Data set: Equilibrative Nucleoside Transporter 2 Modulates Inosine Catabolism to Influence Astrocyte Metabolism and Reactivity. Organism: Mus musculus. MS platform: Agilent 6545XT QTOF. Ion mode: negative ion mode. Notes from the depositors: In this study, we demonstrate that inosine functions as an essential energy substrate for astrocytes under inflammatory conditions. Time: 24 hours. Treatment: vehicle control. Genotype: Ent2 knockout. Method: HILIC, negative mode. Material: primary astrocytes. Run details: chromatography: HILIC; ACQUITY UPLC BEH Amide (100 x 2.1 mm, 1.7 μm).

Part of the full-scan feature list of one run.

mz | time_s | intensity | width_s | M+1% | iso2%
98.9 | 8 | 2.2e4 | 5 | - | -
100.9 | 8 | 5.8e3 | 4 | - | -
83.0 | 8 | 1.0e3 | 5 | - | -
73.0 | 33 | 4.2e2 | 18 | - | -
99.0 | 42 | 4.3e2 | 10 | - | -
695.3 | 48 | 6.5e2 | 2 | - | -
165.0 | 49 | 8.5e2 | 2 | - | -
220.9 | 49 | 5.4e3 | 1 | - | -
222.9 | 49 | 3.2e3 | 1 | - | -
417.3 | 49 | 3.2e3 | 2 | - | -
293.2 | 49 | 2.2e3 | 3 | 18 | -
374.2 | 49 | 1.9e3 | 2 | - | -
91.0 | 49 | 6.9e2 | 2 | - | -
389.3 | 50 | 5.2e4 | 2 | 13 | 1
59.0 | 50 | 2.9e4 | 2 | 1 | -
434.3 | 50 | 1.1e3 | 2 | - | -
265.1 | 50 | 3.8e3 | 3 | - | -
473.2 | 51 | 6.9e2 | 2 | - | -
219.9 | 52 | 3.9e2 | 3 | - | -
215.9 | 53 | 3.7e3 | 5 | - | -
217.9 | 53 | 2.6e3 | 5 | - | -
449.9 | 53 | 7.5e2 | 4 | - | -
453.9 | 53 | 4.2e2 | 3 | - | -
198.9 | 53 | 1.8e3 | 4 | - | -
451.9 | 53 | 8.9e2 | 4 | - | -
102.0 | 53 | 5.4e2 | 5 | - | -
83.0 | 54 | 1.3e5 | 18 | - | -
85.0 | 54 | 3.2e4 | 18 | - | -
283.3 | 54 | 1.1e3 | 2 | - | -
324.8 | 54 | 4.1e2 | 17 | - | -
255.2 | 55 | 5.8e3 | 2 | - | -
322.8 | 55 | 1.3e3 | 4 | - | -
320.8 | 55 | 9.7e2 | 18 | - | -
336.8 | 56 | 5.3e2 | 10 | - | -
217.0 | 56 | 6.8e2 | 5 | - | -
201.0 | 57 | 8.5e2 | 7 | - | -
157.0 | 57 | 4.8e2 | 8 | - | -
201.0 | 62 | 6.0e2 | 3 | - | -
198.9 | 72 | 4.9e2 | 5 | - | -
220.9 | 73 | 1.2e4 | 6 | - | -
222.9 | 73 | 6.6e3 | 6 | - | -
240.9 | 73 | 3.9e2 | 4 | - | -
236.9 | 74 | 2.5e3 | 5 | - | -
103.0 | 74 | 2.2e3 | 6 | - | -
238.9 | 74 | 1.7e3 | 5 | - | -
224.9 | 74 | 1.1e3 | 6 | - | -
98.9 | 74 | 2.1e6 | 6 | 0 | 29
67.0 | 74 | 5.5e3 | 6 | - | -
69.0 | 74 | 2.0e3 | 6 | - | -
249.0 | 74 | 2.0e3 | 14 | - | -
204.9 | 74 | 4.2e2 | 4 | - | -
69.0 | 74 | 3.7e2 | 5 | - | -
114.0 | 75 | 7.8e3 | 4 | 4 | -
57.0 | 75 | 6.7e2 | 6 | - | -
102.0 | 75 | 4.6e2 | 7 | - | -
62.0 | 76 | 6.1e3 | 4 | - | -
255.2 | 76 | 1.6e3 | 4 | 19 | -
141.0 | 76 | 1.5e3 | 5 | - | -
239.0 | 76 | 1.2e3 | 4 | - | -
201.0 | 76 | 1.0e3 | 5 | - | -
183.9 | 76 | 9.5e2 | 3 | - | -
283.3 | 76 | 7.2e2 | 4 | - | -
173.0 | 76 | 3.8e2 | 3 | - | -
77.0 | 76 | 2.9e3 | 5 | - | -
59.0 | 76 | 1.6e3 | 5 | - | -
342.0 | 76 | 5.4e2 | 2 | - | -
229.0 | 77 | 6.9e3 | 2 | - | -
344.0 | 77 | 4.9e3 | 2 | - | -
199.2 | 77 | 1.1e3 | 2 | - | -
169.0 | 77 | 5.1e2 | 2 | - | -
143.1 | 77 | 6.2e3 | 2 | - | -
75.0 | 77 | 5.4e3 | 2 | - | -
524.3 | 77 | 8.1e2 | 2 | - | -
146.0 | 77 | 5.1e2 | 5 | - | -
500.3 | 78 | 5.7e3 | 2 | 17 | -
134.0 | 78 | 9.9e2 | 2 | - | -
318.9 | 78 | 8.6e2 | 2 | - | -
316.9 | 78 | 1.2e3 | 2 | - | -
227.1 | 79 | 4.7e2 | 4 | - | -
229.0 | 87 | 1.7e3 | 5 | - | -
80.9 | 88 | 1.3e3 | 7 | - | -
78.9 | 88 | 1.3e3 | 7 | - | -
344.0 | 89 | 1.4e3 | 7 | - | -
130.0 | 90 | 1.5e3 | 9 | - | -
80.0 | 90 | 9.0e2 | 9 | - | -
239.0 | 91 | 2.4e4 | 7 | 5 | 6
77.0 | 91 | 4.7e2 | 34 | - | -
124.0 | 91 | 3.8e3 | 7 | - | -
148.0 | 91 | 6.5e2 | 7 | - | -
208.0 | 92 | 6.4e2 | 8 | - | -
205.0 | 92 | 3.7e2 | 5 | - | -
261.0 | 92 | 5.2e2 | 6 | - | -
134.0 | 105 | 2.6e3 | 11 | - | -
119.0 | 105 | 6.3e2 | 44 | - | -
141.0 | 105 | 1.2e3 | 15 | - | -
173.0 | 107 | 4.1e2 | 12 | - | -
103.0 | 107 | 3.8e2 | 11 | - | -
121.0 | 107 | 1.5e3 | 30 | - | -
135.0 | 109 | 1.7e3 | 3 | - | -
198.0 | 110 | 2.4e3 | 3 | - | -
